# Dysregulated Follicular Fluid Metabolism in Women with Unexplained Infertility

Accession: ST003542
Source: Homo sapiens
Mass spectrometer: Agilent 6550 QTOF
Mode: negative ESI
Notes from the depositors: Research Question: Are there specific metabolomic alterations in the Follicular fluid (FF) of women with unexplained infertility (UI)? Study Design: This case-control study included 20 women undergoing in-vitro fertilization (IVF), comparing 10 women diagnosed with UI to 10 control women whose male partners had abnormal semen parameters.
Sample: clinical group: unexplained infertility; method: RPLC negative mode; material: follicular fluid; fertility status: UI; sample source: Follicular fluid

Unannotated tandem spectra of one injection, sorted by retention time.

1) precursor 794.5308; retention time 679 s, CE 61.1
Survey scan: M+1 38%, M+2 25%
m/z | Abund
110.927 | 1
152.006 | 1
159.080 | 2
168.022 | 3
168.039 | 19
169.044 | 3
171.003 | 2
177.066 | 1
211.042 | 1
224.065 | 11
225.070 | 1
236.004 | 2
253.210 | 2
255.229 | 83
256.194 | 3
256.232 | 19
257.229 | 1
263.191 | 1
270.215 | 1
279.193 | 4
279.229 | 56
280.232 | 19
281.244 | 100
282.249 | 15
283.260 | 5
304.232 | 2
305.236 | 2
367.335 | 2
421.009 | 1
422.042 | 2
431.030 | 1
442.981 | 2
471.999 | 1
480.300 | 2
488.978 | 2
540.990 | 1

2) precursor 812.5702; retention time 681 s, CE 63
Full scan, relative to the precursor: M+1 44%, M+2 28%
m/z | Abund
152.075 | 3
152.994 | 15
168.039 | 26
194.057 | 3
194.981 | 4
205.190 | 4
224.062 | 6
227.198 | 3
255.229 | 64
259.239 | 4
269.241 | 6
279.229 | 81
280.231 | 10
281.245 | 9
283.260 | 10
298.015 | 5
301.214 | 5
303.229 | 100
304.229 | 6
305.245 | 12
306.243 | 8
309.274 | 4
347.976 | 4
368.963 | 4
389.034 | 7
390.032 | 3
398.010 | 3
409.034 | 6
429.051 | 3
436.272 | 4
449.044 | 4
466.322 | 7
490.987 | 3
492.331 | 4
493.968 | 5
494.962 | 3

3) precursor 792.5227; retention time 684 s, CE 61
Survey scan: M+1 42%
m/z | Abund
152.992 | 2
168.040 | 21
224.065 | 7
225.068 | 2
242.067 | 1
255.228 | 59
256.233 | 12
257.239 | 1
261.217 | 1
279.228 | 100
280.232 | 19
281.187 | 1
281.214 | 3
281.244 | 62
282.248 | 7
283.262 | 2
303.224 | 2

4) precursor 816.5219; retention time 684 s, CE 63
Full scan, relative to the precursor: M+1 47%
m/z | Abund
141.087 | 2
146.127 | 2
152.995 | 3
168.040 | 38
177.088 | 3
177.159 | 2
179.177 | 2
202.168 | 1
207.208 | 2
209.002 | 1
210.041 | 2
224.065 | 12
228.980 | 2
232.211 | 1
237.182 | 2
255.186 | 2
255.229 | 81
256.234 | 17
259.240 | 3
260.241 | 2
268.951 | 2
269.239 | 1
277.207 | 2
279.229 | 100
280.231 | 9
281.244 | 35
282.241 | 3
283.259 | 26
286.225 | 2
303.228 | 33
304.231 | 5
305.245 | 36
306.248 | 6
307.255 | 3
506.951 | 1
537.023 | 1

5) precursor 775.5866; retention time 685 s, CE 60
m/z | Abund
122.961 | 1
140.013 | 1
168.040 | 100
169.043 | 6
170.046 | 2
170.981 | 1
224.064 | 3
227.029 | 1
239.235 | 2
253.214 | 1
255.229 | 52
256.233 | 6
257.232 | 1
267.263 | 1
279.181 | 1
279.228 | 19
280.234 | 5
281.246 | 8
283.261 | 2
284.240 | 2
301.982 | 1
303.227 | 3
311.125 | 1
329.244 | 1
361.061 | 1
370.996 | 1
392.987 | 1
421.269 | 1
421.969 | 1
466.302 | 1
491.977 | 1
538.970 | 2
601.986 | 1

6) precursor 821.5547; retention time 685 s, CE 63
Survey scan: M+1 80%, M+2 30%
m/z | Abund
152.990 | 2
163.066 | 1
168.040 | 25
169.042 | 2
199.981 | 1
224.064 | 14
225.070 | 1
255.227 | 3
256.231 | 2
261.216 | 1
270.071 | 1
279.228 | 100
280.232 | 47
281.210 | 2
281.245 | 32
282.245 | 6
283.259 | 64
284.263 | 20
285.264 | 4
303.226 | 1
304.979 | 1
305.246 | 2
306.245 | 3
307.258 | 7
419.972 | 1
502.886 | 1
629.634 | 1

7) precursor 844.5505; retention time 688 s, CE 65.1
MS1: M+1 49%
m/z | Abund
137.128 | 2
168.014 | 2
168.040 | 70
169.039 | 3
191.102 | 1
205.190 | 2
224.065 | 15
231.211 | 2
233.217 | 3
256.232 | 1
259.208 | 1
259.241 | 9
269.239 | 1
277.213 | 1
279.202 | 2
279.226 | 6
281.245 | 4
283.260 | 100
284.264 | 20
285.210 | 2
285.265 | 4
286.254 | 2
287.234 | 2
303.229 | 52
304.232 | 11
305.244 | 42
306.248 | 7
307.241 | 1
319.038 | 1
331.263 | 3
332.264 | 2
340.971 | 2
438.967 | 1
440.968 | 2
462.968 | 2
583.325 | 3

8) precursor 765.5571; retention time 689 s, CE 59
m/z | Abund
146.966 | 1
151.147 | 1
152.993 | 4
168.040 | 100
169.043 | 5
207.000 | 1
224.066 | 3
253.210 | 1
255.229 | 38
256.229 | 3
279.227 | 8
280.233 | 1
281.243 | 2
283.252 | 2
303.229 | 2
304.230 | 2
305.244 | 7
344.971 | 2
414.975 | 1
715.564 | 2

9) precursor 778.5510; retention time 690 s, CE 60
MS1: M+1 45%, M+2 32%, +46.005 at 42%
m/z | Abund
130.980 | 2
134.983 | 1
152.991 | 4
168.040 | 16
168.988 | 2
181.004 | 2
182.980 | 1
184.946 | 1
187.145 | 2
210.116 | 2
227.197 | 3
239.232 | 2
240.233 | 1
242.076 | 2
255.228 | 100
256.233 | 12
264.027 | 2
278.984 | 2
279.228 | 29
280.229 | 6
281.196 | 3
281.243 | 20
282.246 | 2
303.220 | 2
331.261 | 2
347.976 | 1
359.014 | 2
395.968 | 1
425.015 | 1
448.313 | 2
466.323 | 2
468.016 | 2
487.168 | 1
490.963 | 1
500.961 | 1
535.966 | 1

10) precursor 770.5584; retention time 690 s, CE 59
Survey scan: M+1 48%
m/z | Abund
140.009 | 16
152.992 | 3
168.040 | 42
169.045 | 4
170.046 | 5
183.170 | 2
204.996 | 3
224.065 | 6
232.979 | 4
255.228 | 38
256.183 | 2
256.229 | 10
257.232 | 4
265.246 | 2
267.263 | 3
279.169 | 3
279.229 | 100
280.232 | 23
281.210 | 4
281.245 | 30
282.246 | 4
283.259 | 44
284.261 | 18
288.986 | 3
307.261 | 5
326.979 | 2
337.311 | 3
419.021 | 2
428.971 | 2
428.993 | 2
438.960 | 4
441.020 | 2
462.967 | 2
478.012 | 2
509.978 | 3
578.928 | 3

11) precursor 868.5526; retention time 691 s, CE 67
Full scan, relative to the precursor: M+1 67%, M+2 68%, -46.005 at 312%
m/z | Abund
112.982 | 7
121.099 | 5
149.058 | 3
152.991 | 6
163.071 | 9
164.073 | 4
167.102 | 4
168.039 | 25
189.163 | 5
193.110 | 3
224.062 | 8
229.191 | 3
241.007 | 3
255.226 | 3
273.032 | 4
279.229 | 9
280.229 | 4
281.244 | 40
282.248 | 6
283.259 | 100
284.236 | 4
284.264 | 12
285.256 | 5
303.223 | 5
304.230 | 3
308.252 | 3
309.277 | 3
327.225 | 5
329.241 | 10
331.256 | 9
377.246 | 5
403.257 | 3
415.356 | 3
500.960 | 3
510.942 | 3
576.996 | 3

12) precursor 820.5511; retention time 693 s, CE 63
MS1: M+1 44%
m/z | Abund
113.024 | 1
168.039 | 21
169.043 | 1
224.065 | 4
255.229 | 4
279.228 | 100
280.231 | 20
281.243 | 21
282.246 | 3
283.260 | 56
284.263 | 9
301.023 | 1
305.241 | 4
306.246 | 2
307.261 | 5
308.264 | 2
309.272 | 2
548.974 | 1

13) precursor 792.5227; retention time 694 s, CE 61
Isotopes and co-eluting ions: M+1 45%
m/z | Abund
117.068 | 1
152.992 | 3
168.039 | 63
169.037 | 2
224.065 | 8
225.071 | 1
253.210 | 1
255.229 | 99
256.230 | 14
279.228 | 77
280.202 | 3
280.231 | 17
281.243 | 100
282.248 | 18
283.259 | 6
303.229 | 3
304.236 | 2
305.237 | 1
390.968 | 1
426.971 | 2
577.976 | 1
743.598 | 1

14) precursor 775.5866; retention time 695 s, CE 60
m/z | Abund
104.990 | 2
121.998 | 1
148.983 | 1
152.988 | 2
168.005 | 3
168.039 | 100
169.042 | 4
193.000 | 2
254.975 | 2
255.229 | 37
256.232 | 3
267.263 | 2
279.112 | 2
279.228 | 24
280.225 | 2
281.242 | 17
282.248 | 3
283.261 | 2
284.260 | 2
317.980 | 1
328.151 | 2
328.962 | 1
340.980 | 2
347.003 | 2
352.009 | 2
386.998 | 1
404.994 | 1
408.005 | 2
417.041 | 1
449.313 | 2
457.968 | 2
458.960 | 2
464.307 | 2
508.951 | 1
578.998 | 1
715.567 | 3

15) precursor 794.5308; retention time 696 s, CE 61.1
m/z | Abund
114.123 | 1
146.978 | 1
149.055 | 1
152.987 | 2
168.040 | 40
169.043 | 5
195.048 | 1
223.827 | 1
224.062 | 7
255.229 | 72
256.232 | 17
257.232 | 4
263.231 | 2
279.228 | 22
279.274 | 1
280.232 | 9
281.199 | 5
281.244 | 100
282.222 | 3
282.247 | 19
283.259 | 17
284.257 | 2
287.026 | 1
304.231 | 2
305.246 | 1
306.244 | 2
387.967 | 1
399.960 | 1
403.278 | 1
443.994 | 1
455.022 | 1
467.024 | 1
480.306 | 1
629.000 | 1
671.517 | 1
744.600 | 1

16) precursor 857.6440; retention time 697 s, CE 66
m/z | Abund
116.993 | 1
122.980 | 2
134.981 | 2
152.992 | 10
167.922 | 2
168.040 | 100
169.019 | 2
169.043 | 9
170.044 | 2
177.090 | 1
193.942 | 2
222.998 | 8
224.065 | 2
241.007 | 17
255.229 | 6
256.233 | 3
259.016 | 3
279.229 | 27
281.241 | 10
282.997 | 2
283.259 | 37
284.263 | 7
285.266 | 2
303.226 | 2
305.208 | 1
305.242 | 7
306.247 | 11
307.261 | 7
308.260 | 3
309.275 | 1
310.280 | 1
311.288 | 1
333.668 | 2
334.266 | 2
337.976 | 2
797.643 | 4

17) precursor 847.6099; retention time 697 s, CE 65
m/z | Abund
122.981 | 1
152.992 | 2
168.040 | 100
169.043 | 5
170.044 | 1
224.065 | 2
255.227 | 4
281.244 | 2
283.260 | 13
284.262 | 7
304.231 | 2
305.244 | 14
306.246 | 10
307.260 | 3
308.266 | 2
434.998 | 1
797.644 | 2
798.650 | 2

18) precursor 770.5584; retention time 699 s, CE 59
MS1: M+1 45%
m/z | Abund
134.972 | 3
152.994 | 10
168.038 | 61
169.040 | 5
204.982 | 4
205.010 | 3
224.017 | 3
224.064 | 7
237.011 | 3
255.229 | 33
256.230 | 9
257.234 | 7
265.246 | 3
279.228 | 100
280.231 | 41
281.186 | 3
281.243 | 35
282.241 | 7
283.217 | 4
283.260 | 79
283.304 | 3
284.265 | 16
307.258 | 10
310.825 | 3
329.250 | 3
346.978 | 3
352.986 | 3
391.004 | 5
400.971 | 3
432.962 | 4
455.994 | 3
456.978 | 3
458.006 | 3
482.973 | 5
490.979 | 3
631.948 | 5

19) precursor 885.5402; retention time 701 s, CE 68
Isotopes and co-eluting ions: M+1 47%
m/z | Abund
102.942 | 3
102.953 | 4
104.951 | 3
135.077 | 3
135.987 | 2
146.982 | 2
152.969 | 3
152.992 | 38
178.093 | 2
204.982 | 1
220.979 | 2
222.997 | 13
231.205 | 2
232.216 | 3
241.007 | 60
242.009 | 4
243.010 | 3
259.016 | 5
259.212 | 1
259.235 | 5
283.259 | 100
284.262 | 14
285.265 | 2
303.227 | 29
304.195 | 1
304.233 | 10
305.185 | 2
305.244 | 8
315.045 | 4
341.993 | 1
376.974 | 2
405.096 | 2
419.234 | 2
453.004 | 2
522.955 | 2
573.014 | 2

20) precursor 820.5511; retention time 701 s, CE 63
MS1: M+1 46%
m/z | Abund
152.999 | 1
168.039 | 49
169.040 | 5
224.065 | 5
225.062 | 1
255.232 | 3
256.233 | 1
279.229 | 100
280.191 | 1
280.231 | 17
281.244 | 32
282.246 | 8
283.259 | 55
284.215 | 2
284.262 | 10
307.260 | 3
308.257 | 1
447.294 | 1
449.311 | 1
493.962 | 1
770.618 | 1
771.639 | 1

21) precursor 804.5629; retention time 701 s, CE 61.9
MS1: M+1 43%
m/z | Abund
112.983 | 2
152.105 | 2
152.994 | 3
168.040 | 48
169.041 | 4
224.067 | 4
253.210 | 2
255.181 | 4
255.228 | 66
256.232 | 9
257.237 | 2
272.991 | 2
279.229 | 16
280.231 | 6
281.244 | 100
282.206 | 2
282.249 | 20
283.258 | 17
284.262 | 5
290.980 | 2
305.246 | 3
307.262 | 2
319.997 | 2
336.988 | 2
340.966 | 2
354.990 | 2
378.972 | 2
402.940 | 2
412.997 | 2
443.949 | 2
460.984 | 2
494.978 | 2
538.985 | 2
558.034 | 2
568.970 | 2
655.530 | 2

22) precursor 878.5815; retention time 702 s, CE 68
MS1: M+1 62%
m/z | Abund
123.115 | 19
152.994 | 14
153.984 | 7
168.039 | 69
178.088 | 7
219.202 | 10
224.061 | 16
241.011 | 13
242.053 | 9
244.990 | 12
256.206 | 9
266.980 | 8
272.932 | 16
283.259 | 100
284.263 | 49
303.226 | 13
308.259 | 11
309.004 | 9
309.269 | 9
328.231 | 7
328.973 | 8
329.248 | 12
330.250 | 7
331.259 | 12
378.964 | 7
397.973 | 9
425.898 | 8
458.015 | 7
460.977 | 8
475.965 | 10
496.993 | 17
498.976 | 9
509.995 | 13
527.941 | 10
574.971 | 8
577.966 | 9

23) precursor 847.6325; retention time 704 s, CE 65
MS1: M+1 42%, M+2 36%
m/z | Abund
168.039 | 100
169.044 | 5
242.076 | 1
255.225 | 1
283.259 | 3
284.259 | 1
305.244 | 6
306.246 | 3
307.263 | 2
308.264 | 1
798.651 | 1

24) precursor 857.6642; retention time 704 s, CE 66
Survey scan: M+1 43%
m/z | Abund
112.984 | 1
116.991 | 1
122.982 | 2
152.993 | 3
168.040 | 100
169.042 | 1
170.048 | 1
221.025 | 1
222.997 | 1
241.008 | 6
255.230 | 2
256.223 | 1
256.237 | 1
279.230 | 7
281.220 | 2
281.245 | 3
283.259 | 14
284.259 | 2
305.244 | 5
306.245 | 4
307.257 | 3
308.265 | 1
449.302 | 1
461.037 | 1
472.995 | 1
797.646 | 1
798.651 | 2

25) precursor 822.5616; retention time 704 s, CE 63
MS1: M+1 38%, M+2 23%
m/z | Abund
107.090 | 1
152.991 | 1
160.837 | 2
168.039 | 100
169.042 | 8
170.044 | 3
171.003 | 1
180.971 | 2
182.125 | 2
224.064 | 3
255.232 | 4
256.233 | 4
279.182 | 2
279.228 | 59
280.231 | 14
281.243 | 63
282.247 | 12
283.258 | 52
284.260 | 12
284.989 | 2
285.244 | 2
285.265 | 1
302.007 | 1
303.223 | 3
309.271 | 4
322.974 | 1
366.994 | 2
376.961 | 2
413.017 | 2
418.951 | 1
444.927 | 1
475.999 | 1
480.978 | 1
492.964 | 2
771.630 | 4
772.632 | 3

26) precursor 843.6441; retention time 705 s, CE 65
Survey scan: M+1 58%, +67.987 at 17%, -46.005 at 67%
m/z | Abund
168.040 | 100
169.043 | 2
224.063 | 2
259.237 | 1
279.229 | 2
283.259 | 13
284.263 | 2
303.227 | 5
304.230 | 2
305.242 | 7
306.246 | 1
795.626 | 1

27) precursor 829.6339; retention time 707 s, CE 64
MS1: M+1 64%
m/z | Abund
152.993 | 1
168.040 | 100
169.043 | 4
224.066 | 3
255.225 | 1
279.228 | 39
280.233 | 8
281.242 | 13
282.250 | 1
283.259 | 21
284.261 | 3
303.226 | 1
307.257 | 2
771.626 | 2

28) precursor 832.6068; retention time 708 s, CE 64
m/z | Abund
122.982 | 1
123.112 | 2
152.992 | 2
168.040 | 100
169.020 | 1
169.043 | 5
170.043 | 2
222.997 | 1
225.061 | 2
241.006 | 4
253.214 | 3
255.227 | 5
279.229 | 10
280.232 | 6
281.244 | 32
282.247 | 6
283.205 | 2
283.259 | 12
284.264 | 6
289.965 | 1
335.275 | 1
375.222 | 1
409.003 | 1
450.981 | 1
783.616 | 1
785.647 | 1

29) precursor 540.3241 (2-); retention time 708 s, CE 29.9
m/z | Abund
168.039 | 3
173.502 | 2
200.001 | 1
214.996 | 2
224.064 | 13
225.066 | 2
242.073 | 2
255.228 | 100
256.230 | 24
265.006 | 3
284.983 | 1
286.000 | 1
293.981 | 2
300.988 | 3
304.957 | 2
313.970 | 2
316.988 | 2
330.007 | 2
334.986 | 2
338.963 | 2
340.039 | 1
346.989 | 2
363.979 | 2
372.977 | 2
374.983 | 2
390.995 | 3
392.969 | 4
396.977 | 4
420.970 | 3
433.971 | 2
461.006 | 2
477.965 | 2
480.303 | 11
481.301 | 3
502.972 | 2
520.982 | 3

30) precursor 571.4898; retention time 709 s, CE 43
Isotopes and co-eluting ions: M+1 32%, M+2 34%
m/z | Abund
102.906 | 87
108.988 | 57
146.987 | 52
159.115 | 58
164.992 | 56
169.007 | 72
169.987 | 59
182.982 | 92
192.975 | 72
228.985 | 80
233.002 | 53
266.006 | 66
271.035 | 49
272.998 | 76
276.981 | 74
286.985 | 69
297.989 | 57
315.002 | 72
328.965 | 54
331.004 | 68
355.696 | 71
356.978 | 47
365.965 | 54
382.987 | 61
385.125 | 57
390.993 | 56
392.996 | 100
394.985 | 46
402.979 | 50
414.961 | 48
426.933 | 48
437.983 | 64
445.919 | 47
466.969 | 47
477.129 | 48
513.453 | 56

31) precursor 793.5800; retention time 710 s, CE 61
m/z | Abund
168.039 | 100
169.007 | 2
169.043 | 5
170.044 | 2
171.099 | 1
224.064 | 3
255.228 | 43
256.231 | 7
279.189 | 2
279.228 | 26
280.231 | 9
281.244 | 38
282.245 | 8
283.259 | 9
284.261 | 2
305.243 | 2
395.005 | 1
402.976 | 1
496.979 | 1
502.984 | 1
743.595 | 2

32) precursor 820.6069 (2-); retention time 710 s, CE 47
m/z | Abund
168.040 | 100
169.043 | 4
224.062 | 2
255.227 | 2
256.231 | 1
279.172 | 1
279.228 | 69
280.231 | 13
281.243 | 25
282.249 | 5
283.259 | 33
284.264 | 7
305.242 | 2
307.258 | 2
308.263 | 1
309.276 | 2
508.333 | 1
769.609 | 5
770.616 | 8
771.629 | 37
772.631 | 15
773.635 | 3

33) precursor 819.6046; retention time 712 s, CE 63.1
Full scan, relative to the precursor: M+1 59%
m/z | Abund
168.040 | 100
169.043 | 3
255.227 | 1
279.182 | 1
279.228 | 30
280.231 | 4
281.243 | 13
283.260 | 17
284.265 | 3
305.241 | 1
307.259 | 1
771.626 | 3

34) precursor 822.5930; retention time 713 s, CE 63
m/z | Abund
122.981 | 2
152.991 | 2
168.040 | 100
169.042 | 7
170.044 | 3
180.989 | 1
224.065 | 4
255.230 | 5
279.228 | 16
280.230 | 4
281.243 | 26
282.246 | 9
283.260 | 19
284.263 | 4
309.271 | 1
419.969 | 1
772.635 | 3

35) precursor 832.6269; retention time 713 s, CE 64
m/z | Abund
122.984 | 1
152.994 | 1
168.040 | 100
169.043 | 8
170.044 | 1
221.150 | 1
241.003 | 2
255.228 | 8
259.017 | 1
279.200 | 1
279.227 | 4
280.231 | 2
281.243 | 23
282.199 | 1
282.246 | 5
283.259 | 10
284.261 | 4
305.243 | 2
309.280 | 1
772.633 | 2
783.629 | 1
810.582 | 1

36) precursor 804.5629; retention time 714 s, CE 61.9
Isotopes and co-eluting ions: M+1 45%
m/z | Abund
121.039 | 3
152.991 | 7
160.977 | 3
167.998 | 3
168.039 | 100
169.043 | 13
199.086 | 3
224.065 | 7
249.009 | 3
255.176 | 5
255.229 | 58
256.232 | 12
257.236 | 7
279.231 | 20
280.234 | 4
281.194 | 4
281.243 | 78
282.247 | 20
283.194 | 4
283.259 | 15
284.266 | 3
307.259 | 3
328.978 | 3
351.970 | 3
364.977 | 3
387.985 | 3
394.969 | 3
421.277 | 3
463.995 | 3
476.986 | 3
498.976 | 4
537.976 | 3
572.997 | 4
600.949 | 3
604.964 | 4
757.616 | 3

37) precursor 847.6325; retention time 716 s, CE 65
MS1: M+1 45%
m/z | Abund
168.039 | 100
169.044 | 3
449.312 | 2
797.635 | 1

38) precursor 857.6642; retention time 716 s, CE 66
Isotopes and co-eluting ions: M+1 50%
m/z | Abund
152.991 | 1
168.040 | 100
169.043 | 8
170.008 | 1
170.044 | 2
222.993 | 1
241.006 | 2
279.223 | 2
283.260 | 3
309.273 | 1
497.980 | 1
770.749 | 1
797.637 | 2

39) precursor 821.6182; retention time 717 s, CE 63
m/z | Abund
152.995 | 2
158.979 | 1
168.040 | 100
169.041 | 4
170.049 | 2
214.990 | 1
224.062 | 1
226.070 | 1
255.229 | 1
279.198 | 1
279.229 | 16
280.233 | 6
281.245 | 11
282.248 | 3
283.259 | 11
284.260 | 1
364.980 | 1
401.984 | 1
446.954 | 1
771.634 | 2
772.634 | 2

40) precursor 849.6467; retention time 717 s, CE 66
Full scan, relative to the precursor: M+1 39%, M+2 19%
m/z | Abund
168.039 | 100
169.042 | 7
170.046 | 4
180.990 | 1
229.993 | 1
231.018 | 1
255.229 | 4
257.117 | 1
281.246 | 1
283.259 | 3
287.022 | 1
309.275 | 1
408.989 | 1
417.989 | 1
524.955 | 1
797.646 | 1
799.661 | 1
